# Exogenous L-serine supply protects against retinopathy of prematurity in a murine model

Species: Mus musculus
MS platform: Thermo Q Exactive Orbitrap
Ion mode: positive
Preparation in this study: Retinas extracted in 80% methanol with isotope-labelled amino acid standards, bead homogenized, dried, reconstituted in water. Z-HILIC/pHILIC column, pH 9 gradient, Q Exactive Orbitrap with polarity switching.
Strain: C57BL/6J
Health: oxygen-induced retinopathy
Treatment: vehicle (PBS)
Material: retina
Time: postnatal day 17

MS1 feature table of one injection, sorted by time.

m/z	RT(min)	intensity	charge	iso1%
145.9850	6.14	1.6e5	-	-
85.0288	6.14	1.2e5	-	-
329.0041	6.14	5.3e4	-	-
88.4435	6.14	5.0e4	-	-
157.2323	6.14	4.3e4	-	-
138.0617	6.14	3.3e4	-	-
133.9742	6.14	3.3e4	-	-
95.0859	6.14	2.4e4	-	-
266.8954	6.17	5.5e4	-	-
115.5172	6.17	4.1e4	-	-
124.0141	6.17	3.8e4	-	-
303.1985	6.17	3.4e4	-	-
138.0681	6.17	3.2e4	-	-
104.1071	6.17	3.1e4	-	-
166.0205	6.17	2.8e4	-	-
83.3711	6.17	2.2e4	-	-
246.0988	6.19	1.0e5	-	-
338.3405	6.19	6.5e4	-	-
826.7150	6.19	2.6e4	-	-
149.0818	6.19	2.3e4	-	-
121.0396	6.21	9.0e4	-	-
298.1137	6.21	7.0e4	-	-
123.0915	6.21	5.5e4	-	-
198.0423	6.21	4.9e4	-	-
304.9142	6.21	4.1e4	-	-
228.2314	6.21	3.1e4	-	-
151.1225	6.21	3.1e4	-	-
574.1065	6.21	2.9e4	-	-
878.5677	6.21	2.8e4	-	-
144.1015	6.21	2.7e4	-	-
418.0469	6.21	2.4e4	-	-
302.1950	6.23	2.0e5	-	-
103.9554	6.23	1.3e5	-	-
144.9499	6.23	4.0e4	-	-
190.0604	6.23	3.7e4	-	-
118.0662	6.23	3.2e4	-	-
125.0901	6.23	2.3e4	-	-
237.9103	6.25	8.0e4	-	-
211.9956	6.25	2.5e4	-	-
126.0218	6.27	8.8e4	-	-
257.2658	6.27	5.7e4	-	-
268.0253	6.29	2.2e5	-	-
111.0554	6.29	1.2e5	-	-
246.1007	6.29	3.7e4	-	-
144.9509	6.29	3.2e4	-	-
229.1538	6.31	8.7e4	-	-
148.0421	6.31	2.4e4	-	-
195.0241	6.33	2.2e4	-	-
192.0141	6.35	1.9e5	1	7
209.0406	6.35	1.5e5	-	-
304.2106	6.35	4.9e4	-	-
267.0341	6.35	2.3e4	-	-
178.0527	6.37	5.7e4	-	-
130.9662	6.41	5.9e4	-	-
257.1122	6.43	1.2e5	1	13
182.0475	6.43	5.5e4	-	-
324.0904	6.43	3.7e4	-	-
156.1014	6.43	3.1e4	-	-
98.0235	6.43	2.5e4	-	-
215.0477	6.45	2.3e4	-	-
170.0806	6.50	3.3e4	-	-
193.0634	6.50	3.1e4	-	-
221.7868	6.50	3.0e4	-	-
258.1075	6.50	2.4e4	-	-
136.0318	6.52	9.2e4	-	-
185.0995	6.52	4.7e4	-	-
276.1254	6.52	3.9e4	-	-
78.3439	6.52	3.4e4	-	-
88.4427	6.52	3.4e4	-	-
69.8812	6.52	2.9e4	-	-
220.0571	6.54	1.5e5	-	-
124.0756	6.54	3.2e4	-	-
78.3435	6.54	3.1e4	-	-
137.0584	6.56	2.4e5	-	-
136.0326	6.56	1.4e5	-	-
203.1099	6.56	7.5e4	-	-
258.0728	6.58	1.7e5	1	10
136.0897	6.58	1.4e5	-	-
244.1534	6.58	1.3e5	-	-
131.1888	6.58	8.7e4	-	-
221.1142	6.58	5.5e4	-	-
461.2089	6.58	5.3e4	-	-
188.1638	6.58	4.9e4	-	-
174.1118	6.58	4.3e4	-	-
132.9644	6.58	3.4e4	-	-
78.3444	6.58	2.9e4	-	-
88.4432	6.58	2.9e4	-	-
355.1710	6.58	2.6e4	-	-
271.0913	6.60	1.8e5	1	17
245.1486	6.60	4.4e4	-	-
200.0909	6.60	4.1e4	-	-
234.0421	6.60	4.0e4	-	-
157.2313	6.60	2.9e4	-	-
73.0886	6.60	2.7e4	-	-
260.1595	6.60	2.3e4	-	-
269.1597	6.60	2.3e4	-	-
222.1211	6.63	1.5e5	-	-
176.0369	6.63	5.8e4	-	-
105.9535	6.63	5.8e4	-	-
361.1380	6.63	3.3e4	-	-
130.5692	6.63	2.8e4	-	-
69.8809	6.63	2.6e4	-	-
166.0857	6.63	2.6e4	-	-
84.5393	6.63	2.5e4	-	-
220.1771	6.65	1.3e5	-	-
136.0905	6.65	1.1e5	-	-
136.0333	6.65	6.9e4	-	-
222.1239	6.65	5.2e4	-	-
216.0317	6.65	4.1e4	-	-
217.1174	6.65	2.5e4	-	-
462.0709	6.65	2.3e4	-	-
186.1845	6.65	2.3e4	-	-
112.0870	6.67	2.6e5	-	-
140.0814	6.67	2.4e5	-	-
87.0557	6.67	2.2e5	-	-
130.1305	6.67	1.9e5	-	-
97.0763	6.67	1.9e5	-	-
110.0713	6.67	1.7e5	-	-
84.0560	6.67	1.6e5	-	-
99.0555	6.67	1.6e5	-	-
114.0662	6.67	1.4e5	-	-
85.0765	6.67	1.4e5	-	-
72.0813	6.67	1.2e5	-	-
113.0710	6.67	1.2e5	-	-
137.0816	6.67	1.2e5	-	-
127.0865	6.67	8.9e4	-	-
154.0969	6.67	8.7e4	-	-
100.0508	6.67	8.6e4	-	-
102.1279	6.67	6.6e4	-	-
85.0401	6.67	5.8e4	-	-
95.0607	6.67	5.7e4	-	-
118.0862	6.67	5.6e4	-	-
129.7512	6.67	5.5e4	-	-
170.0918	6.67	5.4e4	-	-
130.5678	6.67	5.1e4	-	-
123.0665	6.67	5.0e4	-	-
70.0657	6.67	4.9e4	-	-
169.0716	6.67	4.8e4	-	-
72.0449	6.67	4.7e4	-	-
115.1229	6.67	4.3e4	-	-
104.1072	6.67	4.3e4	-	-
128.1433	6.67	3.4e4	-	-
102.0551	6.67	3.3e4	-	-
88.1124	6.67	3.3e4	-	-
217.1539	6.67	3.2e4	-	-
132.1591	6.67	3.2e4	-	-
193.1077	6.67	2.9e4	-	-
82.0656	6.67	2.4e4	-	-
124.0505	6.67	2.4e4	-	-
90.0553	6.69	1.6e5	-	-
152.0561	6.69	7.3e4	-	-
511.1266	6.69	2.8e4	-	-
149.0453	6.69	2.7e4	-	-
129.7498	6.69	2.5e4	-	-
275.0739	6.69	2.4e4	-	-
120.0807	6.69	2.3e4	-	-
333.1077	6.69	2.2e4	-	-
245.0758	6.71	2.0e5	1	11
142.0859	6.71	6.5e4	-	-
96.0083	6.71	4.4e4	-	-
762.5957	6.71	4.2e4	-	-
267.0576	6.73	1.8e5	1	10
449.0089	6.73	3.6e4	-	-
371.0312	6.73	3.1e4	-	-
756.5497	6.73	2.4e4	-	-
172.0961	6.75	5.0e4	-	-
242.1124	6.75	3.2e4	-	-
167.0688	6.75	2.9e4	-	-
133.0492	6.75	2.3e4	-	-
314.0906	6.77	1.1e5	1	13
349.0733	6.77	5.5e4	-	-
146.0265	6.77	3.3e4	-	-
169.0680	6.77	3.1e4	-	-
289.0395	6.77	2.3e4	-	-
281.0472	6.80	7.9e4	-	-
226.0813	6.82	9.8e4	1	11
164.0369	6.84	2.9e4	-	-
132.0652	6.86	1.1e5	-	-
160.0962	6.86	6.8e4	-	-
72.0813	6.86	6.4e4	-	-
263.0367	6.86	3.3e4	-	-
162.1118	6.86	3.0e4	-	-
298.1135	6.88	1.3e5	1	13
239.0004	6.88	6.0e4	-	-
189.1226	6.90	1.7e5	-	-
229.0495	6.90	1.2e5	-	-
223.0443	6.90	1.2e5	-	-
88.0509	6.90	6.3e4	-	-
120.0111	6.92	2.1e5	-	-
197.9876	6.92	1.5e5	-	-
174.9719	6.92	2.4e4	-	-
240.0346	6.92	2.3e4	-	-
175.0415	6.95	9.2e4	-	-
330.0585	6.95	7.5e4	-	-
139.0174	6.95	5.6e4	-	-
335.0576	6.95	4.6e4	-	-
145.0132	6.95	4.0e4	-	-
388.9983	6.95	2.6e4	-	-
353.0682	6.95	2.4e4	-	-
240.1008	6.97	9.1e4	1	28
138.0543	6.97	7.5e4	-	-
374.1045	6.97	3.5e4	-	-
226.0679	6.97	2.2e4	-	-
190.0501	6.99	4.4e4	-	-
199.0081	6.99	4.4e4	-	-
144.9500	6.99	3.7e4	-	-
413.1225	7.01	1.0e5	1	17
236.0578	7.01	4.2e4	-	-
363.0909	7.01	3.1e4	-	-
352.1226	7.01	2.8e4	-	-
105.9536	7.03	5.2e4	-	-
100.6282	7.03	2.6e4	-	-
69.8814	7.03	2.5e4	-	-
316.1013	7.03	2.3e4	-	-
144.1016	7.05	5.5e4	-	-
84.5404	7.05	4.0e4	-	-
234.9172	7.05	3.1e4	-	-
88.4424	7.05	3.1e4	-	-
78.3436	7.05	2.9e4	-	-
334.1122	7.05	2.4e4	-	-
135.0664	7.05	2.4e4	-	-
103.9554	7.07	1.2e5	-	-
176.0369	7.07	5.6e4	-	-
186.0754	7.07	4.7e4	-	-
138.0292	7.07	4.6e4	-	-
84.5398	7.07	4.0e4	-	-
574.0959	7.07	2.7e4	-	-
462.0754	7.07	2.4e4	-	-
94.0403	7.09	1.4e5	-	-
162.0754	7.09	9.3e4	-	-
173.0803	7.09	7.5e4	-	-
144.0652	7.09	6.8e4	-	-
136.6053	7.09	6.4e4	-	-
241.9913	7.09	6.2e4	-	-
137.4873	7.09	6.1e4	-	-
136.6035	7.09	5.0e4	-	-
335.0049	7.09	4.9e4	-	-
123.0843	7.09	4.8e4	-	-
137.4890	7.09	4.7e4	-	-
251.1069	7.09	3.9e4	-	-
136.0373	7.09	3.7e4	-	-
120.0654	7.09	3.5e4	-	-
78.3445	7.09	3.2e4	-	-
362.0845	7.09	3.1e4	-	-
574.1054	7.09	2.5e4	-	-
138.0297	7.09	2.4e4	-	-
683.2313	7.09	2.4e4	-	-
489.1758	7.09	2.3e4	-	-
115.0632	7.12	1.5e5	-	-
239.9931	7.12	1.3e5	-	-
133.9734	7.12	3.4e4	-	-
69.8809	7.12	3.1e4	-	-
221.7857	7.12	3.0e4	-	-
120.0475	7.12	3.0e4	-	-
353.7773	7.12	2.6e4	-	-
115.5178	7.12	2.5e4	-	-
214.0637	7.12	2.4e4	-	-
83.3711	7.12	2.3e4	-	-
187.1195	7.12	2.2e4	-	-
160.0242	7.14	5.9e4	-	-
181.0090	7.14	4.5e4	-	-
120.0192	7.14	4.2e4	-	-
133.9720	7.14	3.1e4	-	-
100.6283	7.14	2.7e4	-	-
683.2200	7.14	2.5e4	-	-
157.2321	7.14	2.4e4	-	-
91.6864	7.14	2.3e4	-	-
905.6635	7.14	2.3e4	-	-
100.0396	7.14	2.3e4	-	-
114.0445	7.16	1.4e5	-	-
114.0886	7.16	1.3e5	-	-
232.2186	7.16	1.2e5	-	-
240.1081	7.16	9.3e4	-	-
141.1381	7.16	4.5e4	-	-
88.4425	7.16	4.2e4	-	-
419.3141	7.16	3.6e4	-	-
148.0600	7.16	3.5e4	-	-
262.1096	7.16	3.3e4	-	-
69.8807	7.16	3.2e4	-	-
330.9238	7.16	3.0e4	-	-
115.5168	7.16	3.0e4	-	-
353.7722	7.16	2.8e4	-	-
258.1189	7.16	2.8e4	-	-
279.5245	7.16	2.4e4	-	-
78.3128	7.16	2.3e4	-	-
328.9257	7.16	2.3e4	-	-
296.0624	7.16	2.2e4	-	-
232.0898	7.18	1.4e5	-	-
130.1321	7.18	9.2e4	-	-
215.1381	7.18	7.1e4	-	-
84.5422	7.18	4.5e4	-	-
170.0641	7.18	2.8e4	-	-
628.9329	7.18	2.5e4	-	-
86.0605	7.20	1.4e5	-	-
85.0765	7.20	1.3e5	-	-
136.6057	7.20	5.8e4	-	-
194.1028	7.20	5.6e4	-	-
140.0815	7.20	4.3e4	-	-
72.0449	7.20	4.0e4	-	-
78.3438	7.20	3.8e4	-	-
75.0558	7.20	3.8e4	-	-
88.4433	7.20	3.4e4	-	-
136.0867	7.20	3.3e4	-	-
574.1179	7.20	2.8e4	-	-
100.6287	7.20	2.5e4	-	-
157.2326	7.20	2.4e4	-	-
683.2503	7.20	2.2e4	-	-
311.1473	7.22	2.7e4	-	-
176.0910	7.22	2.5e4	-	-
130.0861	7.22	2.4e4	-	-
303.1209	7.22	2.2e4	-	-
132.0653	7.24	2.0e5	-	-
166.1250	7.24	1.5e5	-	-
105.9535	7.24	5.2e4	-	-
137.4892	7.24	3.2e4	-	-
170.9693	7.24	2.4e4	-	-
190.1066	7.26	1.8e5	1	13
128.0705	7.26	5.6e4	-	-
98.0780	7.26	4.5e4	-	-
212.1022	7.26	2.6e4	-	-
92.0579	7.26	2.4e4	-	-
151.1224	7.26	2.4e4	-	-
166.0465	7.29	2.2e5	-	-
120.1040	7.29	2.1e5	1	11
144.0804	7.29	1.6e5	1	13
326.1447	7.29	1.3e5	1	19
147.0103	7.29	1.1e5	-	-
238.0700	7.29	5.3e4	-	-
167.0829	7.29	5.3e4	-	-
123.9642	7.29	4.5e4	-	-
103.0352	7.29	3.3e4	-	-
174.1062	7.29	2.8e4	-	-
119.0729	7.31	5.1e4	-	-
145.9788	7.31	2.7e4	-	-
150.0626	7.31	2.3e4	-	-
102.0466	7.33	8.6e4	-	-
121.0778	7.33	7.1e4	-	-
238.1097	7.33	2.3e4	-	-
124.0851	7.35	2.5e5	1	7
107.0493	7.35	1.7e5	-	-
244.0626	7.35	8.1e4	-	-
140.0789	7.35	7.1e4	-	-
83.0608	7.35	6.8e4	-	-
114.0726	7.35	6.8e4	-	-
190.0854	7.35	6.0e4	-	-
93.0702	7.35	5.1e4	-	-
239.1016	7.35	3.2e4	-	-
127.0978	7.35	2.7e4	-	-
110.0733	7.35	2.6e4	-	-
84.5437	7.35	2.3e4	-	-
131.0489	7.37	2.5e5	1	10
158.0894	7.37	7.3e4	-	-
158.0807	7.37	7.1e4	-	-
110.0779	7.37	5.3e4	-	-
188.0674	7.37	5.3e4	-	-
254.0898	7.37	2.7e4	-	-
120.0572	7.39	2.2e5	1	9
166.0477	7.39	1.9e5	1	10
206.1015	7.39	1.4e5	-	-
129.0783	7.39	6.9e4	-	-
210.0493	7.39	6.2e4	-	-
105.0700	7.39	3.9e4	-	-
152.1070	7.39	3.9e4	-	-
130.1324	7.39	3.9e4	-	-
192.0681	7.39	3.7e4	-	-
144.9507	7.39	3.5e4	-	-
121.0647	7.39	3.1e4	-	-
103.0358	7.39	2.9e4	-	-
178.1171	7.39	2.6e4	-	-
285.2970	7.39	2.3e4	-	-
181.0522	7.41	8.9e4	-	-
281.0472	7.41	6.9e4	-	-
129.1315	7.41	5.4e4	-	-
145.0140	7.43	3.2e4	-	-
163.0418	7.43	2.5e4	-	-
166.1249	7.46	1.6e5	-	-
239.0003	7.46	7.7e4	-	-
171.0758	7.48	1.4e5	-	-
184.0597	7.48	1.4e5	1	11
201.0862	7.48	3.4e4	-	-
328.0949	7.48	2.8e4	-	-
263.0368	7.50	2.9e4	-	-
250.0788	7.50	2.5e4	-	-
137.0818	7.50	2.3e4	-	-
228.0832	7.50	2.2e4	-	-
120.0112	7.52	1.8e5	-	-
229.0494	7.52	1.1e5	-	-
257.0523	7.52	6.8e4	-	-
202.0701	7.52	4.4e4	-	-
112.0294	7.52	3.9e4	-	-
235.0599	7.54	7.6e4	-	-
76.0398	7.54	6.4e4	-	-
194.0474	7.54	6.3e4	-	-
159.0466	7.54	4.9e4	-	-
234.0784	7.54	4.9e4	-	-
413.1402	7.54	4.3e4	-	-
118.0499	7.54	4.3e4	-	-
177.0570	7.54	3.5e4	-	-
113.0476	7.54	3.0e4	-	-
137.0154	7.56	1.3e5	-	-
